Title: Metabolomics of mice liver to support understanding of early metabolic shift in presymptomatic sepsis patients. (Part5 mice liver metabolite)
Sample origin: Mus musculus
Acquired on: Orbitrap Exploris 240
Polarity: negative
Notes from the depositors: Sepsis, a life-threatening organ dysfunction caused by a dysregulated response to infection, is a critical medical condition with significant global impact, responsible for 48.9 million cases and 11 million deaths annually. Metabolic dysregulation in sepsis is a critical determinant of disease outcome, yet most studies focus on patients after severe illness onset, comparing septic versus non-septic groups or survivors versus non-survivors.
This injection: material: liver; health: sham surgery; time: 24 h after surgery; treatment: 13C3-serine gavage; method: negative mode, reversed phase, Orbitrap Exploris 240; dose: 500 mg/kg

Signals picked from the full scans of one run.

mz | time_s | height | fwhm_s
385.997 | 318 | 2.1e5 | 3
344.183 | 318 | 1.9e5 | 3
377.965 | 318 | 1.5e5 | 3
331.178 | 318 | 7.6e4 | 3
357.961 | 319 | 3.6e5 | 3
321.985 | 319 | 2.8e5 | 3
332.014 | 319 | 1.9e5 | 3
352.030 | 319 | 1.4e5 | 3
323.982 | 319 | 1.0e5 | 3
531.222 | 319 | 8.3e4 | 2
487.279 | 319 | 6.9e4 | 3
155.119 | 319 | 5.2e4 | 3
340.005 | 319 | 3.2e5 | 3
342.002 | 319 | 1.9e5 | 3
341.013 | 319 | 1.2e5 | 3
315.065 | 319 | 1.0e5 | 3
305.036 | 319 | 9.5e4 | 3
400.231 | 319 | 9.4e4 | 3
343.010 | 319 | 8.2e4 | 3
460.995 | 319 | 5.5e4 | 3
407.933 | 320 | 3.2e5 | 3
427.991 | 320 | 3.0e5 | 3
482.918 | 320 | 1.2e5 | 3
346.162 | 320 | 9.6e4 | 3
527.916 | 320 | 6.2e4 | 3
354.131 | 320 | 5.7e4 | 3
374.961 | 320 | 5.4e4 | 3
478.267 | 320 | 4.5e4 | 3
382.993 | 321 | 3.1e5 | 3
567.145 | 321 | 2.6e5 | 2
417.962 | 321 | 1.8e5 | 3
351.056 | 321 | 1.6e5 | 3
277.083 | 321 | 1.5e5 | 3
372.964 | 321 | 1.5e5 | 3
151.027 | 321 | 1.2e5 | 3
346.064 | 321 | 8.1e4 | 3
290.118 | 321 | 8.0e4 | 4
419.959 | 321 | 6.8e4 | 3
309.109 | 321 | 3.2e5 | 3
131.035 | 321 | 1.5e5 | 3
